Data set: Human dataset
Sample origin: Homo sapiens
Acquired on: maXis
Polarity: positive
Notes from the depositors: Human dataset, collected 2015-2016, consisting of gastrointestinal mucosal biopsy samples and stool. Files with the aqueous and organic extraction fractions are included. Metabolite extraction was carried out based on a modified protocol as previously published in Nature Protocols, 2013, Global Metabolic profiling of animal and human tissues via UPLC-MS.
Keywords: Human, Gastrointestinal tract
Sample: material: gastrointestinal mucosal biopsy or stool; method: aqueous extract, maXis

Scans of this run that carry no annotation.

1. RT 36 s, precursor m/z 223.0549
221.054 / 16
187.092 / 25
186.089 / 100
185.081 / 95
170.071 / 17
170.053 / 19
169.064 / 19
158.068 / 27
140.922 / 13
136.931 / 19
132.046 / 12
120.081 / 12
108.067 / 59
107.059 / 46

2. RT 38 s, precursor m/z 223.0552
223.053 / 10
221.058 / 22
204.035 / 7
186.088 / 100
185.081 / 46
169.061 / 7
159.076 / 7
134.070 / 11
121.084 / 7
120.093 / 8
118.918 / 10
108.066 / 51
107.059 / 26
100.988 / 7

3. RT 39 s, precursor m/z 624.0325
622.029 / 100
558.015 / 4
540.005 / 12
477.987 / 6
475.991 / 3

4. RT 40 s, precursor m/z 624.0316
622.029 / 100
558.014 / 3
540.005 / 11
477.988 / 4

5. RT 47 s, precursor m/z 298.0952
244.887 / 5
221.058 / 32
219.041 / 6
204.032 / 6
186.090 / 28
185.082 / 15
170.065 / 4
145.031 / 4
137.063 / 7
136.061 / 100
115.998 / 3
111.079 / 3
108.067 / 10
107.059 / 10

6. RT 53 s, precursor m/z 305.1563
305.155 / 100
275.019 / 10
207.079 / 9
185.039 / 9
177.034 / 16
166.983 / 10
162.020 / 10
144.009 / 9
142.024 / 9
136.040 / 10
132.972 / 10
131.954 / 9
130.049 / 12
120.082 / 10

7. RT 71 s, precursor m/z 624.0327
622.029 / 100
558.016 / 4
540.005 / 12
477.988 / 5

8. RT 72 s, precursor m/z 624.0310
622.028 / 100
558.014 / 5
540.005 / 13
477.989 / 5
475.992 / 3

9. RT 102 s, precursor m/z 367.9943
322.123 / 18
321.120 / 100
279.095 / 16
278.098 / 20
277.096 / 47
251.081 / 18
233.070 / 46
207.053 / 35
194.091 / 13
190.045 / 15
189.042 / 52
182.017 / 13
163.028 / 24
145.016 / 58

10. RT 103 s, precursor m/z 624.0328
622.029 / 100
558.015 / 5
540.004 / 13
477.988 / 5
475.993 / 4

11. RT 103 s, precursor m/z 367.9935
321.119 / 100
309.153 / 24
278.101 / 26
277.095 / 94
251.081 / 80
234.068 / 31
233.068 / 60
225.067 / 24
208.055 / 22
207.053 / 41
189.043 / 24
163.027 / 46
145.018 / 27
100.989 / 23

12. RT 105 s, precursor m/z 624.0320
622.029 / 100
558.015 / 3
540.005 / 12
477.988 / 4
393.969 / 3

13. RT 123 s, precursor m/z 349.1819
349.183 / 100
296.853 / 9
293.088 / 7
287.908 / 8
277.134 / 7
252.119 / 8
227.832 / 7
212.993 / 7
203.000 / 7
156.083 / 7
141.021 / 7
136.061 / 14
112.073 / 7
53.042 / 7

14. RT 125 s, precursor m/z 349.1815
349.182 / 100
289.877 / 6
281.112 / 6
268.880 / 5
263.077 / 8
247.939 / 9
230.899 / 6
230.012 / 7
214.877 / 5
213.036 / 5
192.877 / 5
183.049 / 6
182.031 / 6
136.061 / 5

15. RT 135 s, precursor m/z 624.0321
622.029 / 100
558.015 / 4
540.005 / 13
477.987 / 5
393.970 / 3

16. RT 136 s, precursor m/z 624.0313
622.029 / 100
558.015 / 5
540.005 / 11
477.987 / 5
475.993 / 3

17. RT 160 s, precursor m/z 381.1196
381.119 / 44
347.161 / 19
337.097 / 31
293.067 / 63
271.926 / 15
251.042 / 19
249.041 / 100
222.019 / 25
219.028 / 22
205.016 / 31
202.016 / 17
179.000 / 15
160.991 / 21
149.008 / 15

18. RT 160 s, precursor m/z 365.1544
365.157 / 100
277.097 / 11
251.079 / 22
249.136 / 11
233.071 / 15
224.904 / 13
204.183 / 13
145.017 / 18
138.007 / 11
137.011 / 10
130.983 / 10
112.965 / 11
103.052 / 12
99.117 / 11

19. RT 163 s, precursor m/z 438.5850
415.275 / 30
354.176 / 26
325.143 / 29
310.157 / 29
284.124 / 34
259.139 / 26
213.157 / 40
213.126 / 28
186.019 / 28
185.166 / 47
185.093 / 35
167.080 / 40
157.096 / 27
129.101 / 100

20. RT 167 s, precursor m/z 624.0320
622.029 / 100
558.015 / 4
540.005 / 11
477.987 / 6
475.992 / 4
455.986 / 3
393.970 / 3

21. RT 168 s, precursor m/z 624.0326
622.029 / 100
558.016 / 4
540.005 / 13
477.988 / 5
393.969 / 3

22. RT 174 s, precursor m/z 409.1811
409.184 / 100
391.194 / 20
359.244 / 10
357.232 / 11
341.236 / 9
318.165 / 9
291.334 / 9
232.773 / 9
217.109 / 8
176.977 / 10
170.095 / 8
155.005 / 9
134.965 / 13
129.102 / 15

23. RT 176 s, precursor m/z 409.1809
409.181 / 100
391.188 / 20
349.198 / 8
341.239 / 12
339.135 / 7
330.074 / 7
271.956 / 9
263.090 / 8
237.886 / 7
211.051 / 7
207.053 / 7
173.090 / 7
165.016 / 8
163.015 / 8

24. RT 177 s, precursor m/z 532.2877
532.291 / 100
337.208 / 17
329.183 / 17
287.141 / 20
248.876 / 12
246.158 / 13
229.131 / 24
175.115 / 48
172.063 / 12
142.987 / 17
136.077 / 32
130.052 / 13
114.067 / 13
112.107 / 12

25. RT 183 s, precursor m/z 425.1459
425.146 / 100
391.194 / 18
390.207 / 19
381.118 / 63
351.110 / 17
337.093 / 66
294.072 / 43
293.065 / 74
249.040 / 68
248.032 / 24
222.020 / 18
205.015 / 48
159.093 / 19
110.071 / 21

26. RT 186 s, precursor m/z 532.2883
532.289 / 100
358.178 / 10
288.145 / 10
287.140 / 21
275.151 / 11
269.138 / 9
259.143 / 10
229.130 / 24
186.125 / 12
185.126 / 19
175.118 / 35
158.093 / 18
146.060 / 18
115.084 / 17

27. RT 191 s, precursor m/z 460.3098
460.311 / 22
415.254 / 49
327.206 / 14
221.137 / 17
217.094 / 12
177.110 / 60
175.118 / 13
147.112 / 12
141.104 / 10
136.072 / 10
133.084 / 100
129.105 / 24
120.078 / 22
60.070 / 11

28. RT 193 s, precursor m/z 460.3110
460.311 / 21
416.266 / 13
415.252 / 74
377.685 / 13
279.019 / 11
262.137 / 12
239.152 / 13
227.110 / 13
221.142 / 12
195.122 / 15
178.112 / 11
177.111 / 100
175.114 / 17
133.085 / 93

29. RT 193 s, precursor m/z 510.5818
488.278 / 100
436.228 / 32
417.243 / 36
377.193 / 31
304.159 / 36
269.123 / 37
266.124 / 56
209.101 / 50
201.086 / 30
181.105 / 37
175.118 / 68
173.092 / 44
136.075 / 93
110.071 / 93

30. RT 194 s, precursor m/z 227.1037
207.053 / 80
205.091 / 38
189.043 / 63
183.079 / 28
163.027 / 79
161.062 / 35
161.008 / 23
148.051 / 19
145.016 / 100
139.050 / 39
126.043 / 34
117.035 / 21
113.963 / 27
100.991 / 66

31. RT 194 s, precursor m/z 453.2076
453.210 / 100
451.210 / 6
435.225 / 7
374.905 / 6
279.046 / 6
260.973 / 7
212.083 / 7
187.064 / 7
186.108 / 6
167.006 / 6
166.070 / 6
129.104 / 12
120.079 / 6
116.071 / 6

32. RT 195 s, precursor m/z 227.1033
207.054 / 44
205.088 / 20
205.041 / 14
189.042 / 26
183.076 / 80
181.044 / 14
163.028 / 81
161.065 / 73
147.023 / 19
145.017 / 100
139.050 / 26
126.041 / 17
124.991 / 22
100.992 / 17

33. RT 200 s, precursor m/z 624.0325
622.029 / 100
558.015 / 4
540.006 / 13
477.988 / 6
475.992 / 3
455.986 / 3
393.969 / 3

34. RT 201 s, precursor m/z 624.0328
622.029 / 100
558.014 / 4
540.004 / 12
477.988 / 5
475.992 / 3
393.969 / 3

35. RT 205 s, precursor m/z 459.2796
375.211 / 6
356.419 / 5
242.116 / 6
221.142 / 5
185.959 / 6
177.111 / 68
175.096 / 11
135.087 / 7
133.085 / 100
129.101 / 14
127.088 / 8
101.074 / 5
93.052 / 5
91.056 / 5

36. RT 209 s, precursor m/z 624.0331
622.029 / 100
558.016 / 4
540.005 / 13
477.988 / 6
475.994 / 3
393.969 / 3

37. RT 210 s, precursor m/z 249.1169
249.118 / 16
233.068 / 92
227.104 / 26
207.054 / 46
205.090 / 38
190.047 / 17
189.042 / 100
183.076 / 18
174.073 / 17
163.027 / 50
161.064 / 42
145.016 / 86
139.051 / 45
100.991 / 30

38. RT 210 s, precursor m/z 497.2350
497.234 / 100
495.246 / 7
358.989 / 4
338.184 / 3
327.170 / 4
312.233 / 3
263.151 / 4
240.127 / 5
231.060 / 4
216.968 / 4
152.052 / 6
143.115 / 5
129.098 / 4
93.047 / 4

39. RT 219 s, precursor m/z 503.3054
284.121 / 8
252.129 / 8
237.094 / 7
221.138 / 16
209.096 / 7
195.119 / 8
188.069 / 7
177.110 / 48
175.095 / 7
167.084 / 7
134.090 / 10
133.085 / 100
129.101 / 14
110.071 / 11

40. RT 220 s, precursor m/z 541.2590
541.260 / 100
523.302 / 3
481.255 / 3
370.970 / 3
227.121 / 3
216.097 / 3
201.087 / 4
198.130 / 3
163.079 / 3
159.095 / 4
152.063 / 3
120.079 / 5
110.072 / 3
105.072 / 3

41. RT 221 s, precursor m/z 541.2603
541.258 / 100
539.271 / 8
448.729 / 6
429.174 / 8
347.139 / 7
304.765 / 6
225.053 / 6
201.086 / 8
181.114 / 7
169.132 / 7
136.073 / 13
129.102 / 10
123.069 / 8
119.046 / 11

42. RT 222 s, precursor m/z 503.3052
463.233 / 28
354.174 / 24
335.166 / 22
284.128 / 24
276.132 / 23
216.094 / 36
188.071 / 57
185.163 / 27
185.093 / 32
169.094 / 23
159.091 / 51
155.080 / 25
133.084 / 27
129.101 / 100

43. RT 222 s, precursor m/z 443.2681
432.241 / 23
382.208 / 24
361.210 / 20
262.138 / 42
242.184 / 23
228.138 / 23
212.102 / 31
201.125 / 19
173.128 / 31
171.111 / 31
143.117 / 43
140.070 / 41
130.085 / 28
129.101 / 100

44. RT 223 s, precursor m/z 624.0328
622.029 / 100
558.015 / 4
540.005 / 12
477.989 / 4
475.993 / 3

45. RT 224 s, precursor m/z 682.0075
622.020 / 61
602.027 / 30
568.277 / 28
436.221 / 33
230.126 / 32
226.111 / 31
213.158 / 34
186.121 / 35
171.108 / 29
159.090 / 100
136.073 / 31
130.061 / 31
129.100 / 75
110.070 / 66

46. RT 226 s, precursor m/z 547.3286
284.122 / 33
226.121 / 35
221.136 / 36
213.160 / 45
185.165 / 40
177.114 / 44
159.090 / 38
148.061 / 37
136.075 / 33
133.085 / 100
131.070 / 36
129.102 / 75
110.070 / 35
107.049 / 29

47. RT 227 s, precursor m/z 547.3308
369.089 / 13
221.137 / 24
201.084 / 18
183.075 / 15
178.120 / 14
177.111 / 45
166.086 / 13
148.059 / 21
136.061 / 12
134.088 / 18
133.086 / 100
132.080 / 14
131.069 / 13
129.101 / 16

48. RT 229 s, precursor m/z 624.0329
622.029 / 100
558.014 / 4
540.005 / 11
477.988 / 4
475.993 / 3

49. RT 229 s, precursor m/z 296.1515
252.082 / 97
250.953 / 82
240.105 / 90
197.032 / 84
189.041 / 95
180.839 / 78
175.075 / 80
164.035 / 78
161.064 / 83
145.013 / 95
141.003 / 85
115.965 / 100
112.086 / 85
104.998 / 78

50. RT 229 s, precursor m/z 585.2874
585.285 / 100
558.779 / 10
558.011 / 18
399.723 / 11
372.116 / 10
330.186 / 10
326.232 / 10
257.162 / 10
245.122 / 10
231.144 / 10
227.108 / 14
147.113 / 10
129.100 / 14
120.080 / 18

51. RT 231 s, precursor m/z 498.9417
451.268 / 25
417.242 / 23
350.219 / 40
237.135 / 100
227.102 / 29
220.108 / 23
209.140 / 28
175.119 / 22
166.059 / 59
145.097 / 25
132.101 / 40
129.101 / 51
110.070 / 60
102.054 / 23

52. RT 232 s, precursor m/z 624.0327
624.032 / 3
622.029 / 100
558.015 / 4
540.005 / 15
477.988 / 5
475.992 / 3
393.970 / 4

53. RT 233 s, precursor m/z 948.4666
805.596 / 17
486.214 / 21
387.146 / 46
316.115 / 100
288.116 / 31
288.076 / 22
258.104 / 20
245.080 / 21
241.084 / 17
227.067 / 32
199.070 / 19
187.065 / 17
119.080 / 16
79.883 / 16

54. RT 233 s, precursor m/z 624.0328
622.029 / 100
558.015 / 5
540.005 / 15
477.987 / 5
475.992 / 3

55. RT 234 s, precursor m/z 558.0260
497.236 / 25
398.209 / 23
283.144 / 25
238.129 / 32
237.124 / 100
207.125 / 38
195.087 / 31
193.098 / 23
192.102 / 23
162.103 / 24
136.074 / 39
129.102 / 40
120.080 / 85
110.069 / 79

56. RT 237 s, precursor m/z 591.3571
462.053 / 13
440.252 / 14
399.191 / 10
335.164 / 13
313.205 / 10
225.169 / 10
177.112 / 91
175.095 / 12
174.132 / 10
156.118 / 14
134.089 / 16
133.085 / 100
131.070 / 10
129.101 / 17

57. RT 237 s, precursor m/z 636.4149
636.408 / 48
602.013 / 21
591.352 / 33
547.465 / 13
515.907 / 14
388.720 / 16
358.083 / 14
292.680 / 14
177.112 / 28
159.116 / 14
146.126 / 13
133.085 / 100
131.065 / 13
120.078 / 21

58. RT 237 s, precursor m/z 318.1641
294.133 / 72
285.893 / 78
281.088 / 66
277.084 / 71
276.082 / 73
256.093 / 70
196.084 / 71
185.085 / 67
161.135 / 96
159.094 / 65
131.975 / 81
110.075 / 100
107.088 / 83
52.994 / 65

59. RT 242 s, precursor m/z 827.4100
625.348 / 17
597.316 / 14
569.258 / 20
291.127 / 16
226.115 / 29
219.084 / 16
199.105 / 18
159.079 / 17
157.131 / 18
155.077 / 17
129.101 / 100
121.084 / 16
115.089 / 14
102.051 / 15

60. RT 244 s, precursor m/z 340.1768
337.672 / 52
337.163 / 52
300.088 / 54
295.211 / 54
264.123 / 52
236.075 / 50
227.106 / 52
205.016 / 63
180.877 / 60
177.115 / 53
144.077 / 100
138.940 / 55
133.085 / 55
70.020 / 48

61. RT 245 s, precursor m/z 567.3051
482.262 / 22
329.216 / 39
311.206 / 36
256.166 / 35
242.113 / 23
223.106 / 33
199.105 / 43
183.116 / 21
166.086 / 83
155.082 / 31
129.102 / 100
124.108 / 23
120.080 / 33
110.071 / 23

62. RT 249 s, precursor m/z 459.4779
400.161 / 15
285.134 / 16
283.143 / 13
257.138 / 20
237.123 / 47
235.118 / 44
207.124 / 16
174.091 / 16
166.060 / 13
162.102 / 14
147.112 / 20
136.075 / 82
120.080 / 47
110.070 / 100

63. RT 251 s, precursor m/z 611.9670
566.422 / 18
425.279 / 16
400.154 / 15
310.213 / 25
265.118 / 14
237.122 / 100
235.119 / 24
211.144 / 54
183.148 / 51
173.128 / 15
166.061 / 25
136.075 / 31
120.080 / 19
110.069 / 51

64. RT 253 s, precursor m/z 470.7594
446.260 / 27
349.207 / 10
264.135 / 7
248.160 / 26
233.165 / 26
230.148 / 14
207.111 / 15
199.103 / 10
181.097 / 12
171.112 / 14
147.112 / 15
129.101 / 9
121.082 / 15
120.079 / 100

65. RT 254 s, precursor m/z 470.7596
446.263 / 25
428.244 / 12
349.205 / 17
283.149 / 18
248.159 / 13
233.166 / 13
208.112 / 13
181.099 / 13
166.057 / 13
130.086 / 14
129.105 / 22
121.081 / 19
120.080 / 100
110.070 / 25

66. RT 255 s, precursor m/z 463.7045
418.170 / 38
357.211 / 23
319.176 / 25
285.133 / 36
283.138 / 23
258.129 / 23
257.138 / 31
237.122 / 100
235.120 / 51
217.131 / 62
213.091 / 29
136.074 / 73
120.079 / 52
110.073 / 69

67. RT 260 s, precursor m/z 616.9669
540.001 / 14
285.136 / 14
265.119 / 20
237.123 / 100
235.118 / 14
225.101 / 18
207.125 / 13
193.099 / 15
189.086 / 13
166.059 / 12
136.075 / 15
129.101 / 20
120.080 / 13
110.071 / 27

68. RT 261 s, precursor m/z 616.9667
614.327 / 49
558.007 / 53
540.015 / 59
532.289 / 45
362.145 / 52
237.125 / 96
211.120 / 51
186.083 / 47
166.064 / 46
136.078 / 49
129.101 / 40
127.086 / 40
120.078 / 50
110.071 / 100

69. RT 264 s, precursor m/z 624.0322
622.030 / 100
558.016 / 4
540.005 / 12
477.988 / 5
475.992 / 3
393.971 / 3

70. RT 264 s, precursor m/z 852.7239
768.881 / 37
589.310 / 35
466.127 / 44
465.125 / 100
431.137 / 64
402.243 / 40
357.175 / 63
339.167 / 38
305.097 / 79
292.079 / 56
238.116 / 33
157.097 / 40
136.073 / 34
104.052 / 87

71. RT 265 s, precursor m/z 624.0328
622.029 / 100
558.014 / 4
540.005 / 12
477.987 / 6
475.994 / 3
455.986 / 3
393.970 / 3

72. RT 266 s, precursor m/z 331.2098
331.210 / 100
313.214 / 11
311.829 / 13
264.081 / 10
243.027 / 10
234.118 / 10
225.026 / 10
212.950 / 13
187.146 / 10
186.898 / 11
178.951 / 10
172.045 / 10
143.085 / 12
132.094 / 11

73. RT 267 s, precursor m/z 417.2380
360.185 / 39
313.200 / 38
270.084 / 35
199.088 / 54
181.112 / 38
177.113 / 40
176.974 / 35
162.100 / 32
144.074 / 35
133.084 / 100
113.958 / 34
101.977 / 36
101.072 / 36
98.894 / 33

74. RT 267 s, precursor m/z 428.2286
428.228 / 100
425.726 / 15
423.657 / 13
404.214 / 12
295.197 / 19
228.126 / 13
215.142 / 13
194.929 / 12
177.107 / 29
161.064 / 13
155.999 / 12
133.085 / 14
132.080 / 13
130.100 / 12

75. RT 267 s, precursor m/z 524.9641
448.283 / 19
357.177 / 18
284.156 / 16
261.160 / 20
244.131 / 17
233.164 / 34
216.134 / 31
176.125 / 27
159.113 / 20
131.081 / 16
129.102 / 19
121.083 / 18
120.079 / 100
103.053 / 21

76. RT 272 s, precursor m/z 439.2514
437.234 / 20
315.194 / 17
210.996 / 17
186.130 / 19
177.110 / 100
175.097 / 18
166.083 / 17
155.099 / 20
144.073 / 26
133.084 / 90
129.100 / 24
111.072 / 21
110.070 / 29
102.066 / 34

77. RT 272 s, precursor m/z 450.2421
450.241 / 100
447.231 / 12
426.703 / 9
425.716 / 8
350.186 / 9
341.251 / 9
327.166 / 9
233.069 / 11
177.114 / 10
143.083 / 8
133.083 / 24
122.066 / 8
120.078 / 21
110.074 / 14

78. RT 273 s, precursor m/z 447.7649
441.307 / 84
409.189 / 57
398.267 / 53
321.129 / 47
308.175 / 59
303.108 / 53
262.124 / 56
251.084 / 48
189.045 / 50
186.087 / 54
177.112 / 100
129.103 / 79
124.078 / 72
120.079 / 57

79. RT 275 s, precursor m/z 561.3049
452.264 / 11
433.255 / 13
350.218 / 17
237.133 / 56
223.155 / 10
220.107 / 18
205.097 / 33
189.073 / 17
188.069 / 100
166.060 / 27
159.090 / 16
146.060 / 27
129.102 / 14
110.071 / 17

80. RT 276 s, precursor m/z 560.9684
356.144 / 9
350.217 / 18
251.149 / 8
237.134 / 49
227.102 / 8
220.107 / 18
209.139 / 14
205.097 / 27
189.074 / 17
188.070 / 100
166.059 / 30
159.090 / 23
146.059 / 28
110.071 / 15

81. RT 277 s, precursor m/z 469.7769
463.252 / 24
447.235 / 28
435.215 / 24
277.099 / 27
262.119 / 20
221.135 / 33
178.115 / 27
177.111 / 70
175.093 / 26
166.091 / 50
155.097 / 22
144.076 / 50
134.092 / 25
133.086 / 100

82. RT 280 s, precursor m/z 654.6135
584.329 / 20
496.716 / 25
416.507 / 25
342.164 / 21
336.154 / 46
245.167 / 22
242.186 / 25
199.139 / 19
197.125 / 32
155.080 / 32
140.067 / 20
129.102 / 100
127.088 / 36
110.068 / 24

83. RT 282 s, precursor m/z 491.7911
469.249 / 24
375.194 / 23
295.194 / 24
277.096 / 31
233.069 / 35
221.137 / 48
214.122 / 23
177.111 / 100
166.089 / 25
155.098 / 35
144.078 / 58
133.084 / 96
111.072 / 27
102.067 / 26

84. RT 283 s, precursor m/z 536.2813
446.260 / 48
349.208 / 13
282.144 / 15
279.117 / 18
252.124 / 17
251.121 / 100
248.160 / 34
230.149 / 13
206.099 / 47
171.112 / 13
147.112 / 17
129.102 / 15
120.080 / 61
104.051 / 21

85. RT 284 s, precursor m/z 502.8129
221.137 / 14
188.102 / 10
178.116 / 11
177.111 / 79
166.090 / 14
155.099 / 17
146.092 / 17
144.077 / 13
134.086 / 19
133.085 / 100
131.073 / 8
124.080 / 24
111.071 / 10
102.065 / 16

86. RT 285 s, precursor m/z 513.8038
497.218 / 7
287.143 / 9
240.113 / 9
221.138 / 34
210.117 / 11
188.102 / 12
178.114 / 9
177.111 / 60
166.091 / 29
155.097 / 7
144.076 / 41
133.085 / 100
124.079 / 9
102.068 / 7

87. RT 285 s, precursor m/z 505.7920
419.226 / 11
331.169 / 11
283.172 / 11
243.118 / 11
221.139 / 17
178.119 / 23
177.111 / 70
166.089 / 11
146.093 / 12
144.076 / 40
134.089 / 11
133.086 / 100
124.079 / 19
102.067 / 20

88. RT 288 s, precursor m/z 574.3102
451.259 / 29
350.216 / 41
237.133 / 82
220.105 / 41
209.137 / 35
186.124 / 53
166.060 / 49
159.091 / 100
134.045 / 27
130.068 / 28
129.102 / 67
127.084 / 24
120.082 / 31
110.071 / 23

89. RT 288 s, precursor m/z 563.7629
538.285 / 16
535.288 / 28
400.158 / 19
382.186 / 23
308.168 / 18
306.153 / 18
285.134 / 22
265.117 / 38
257.135 / 27
238.126 / 26
237.123 / 100
235.118 / 27
136.075 / 37
110.071 / 21

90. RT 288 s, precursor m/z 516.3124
341.230 / 6
221.139 / 10
177.111 / 49
175.096 / 6
156.102 / 5
155.098 / 25
146.092 / 17
134.085 / 9
133.086 / 100
131.069 / 7
124.080 / 32
120.082 / 7
103.067 / 7
102.067 / 49

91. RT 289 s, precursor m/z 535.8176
287.142 / 10
232.128 / 11
221.136 / 26
199.093 / 11
188.100 / 15
178.113 / 13
177.111 / 93
166.090 / 28
146.093 / 11
144.076 / 49
134.090 / 18
133.085 / 100
124.081 / 12
102.067 / 14
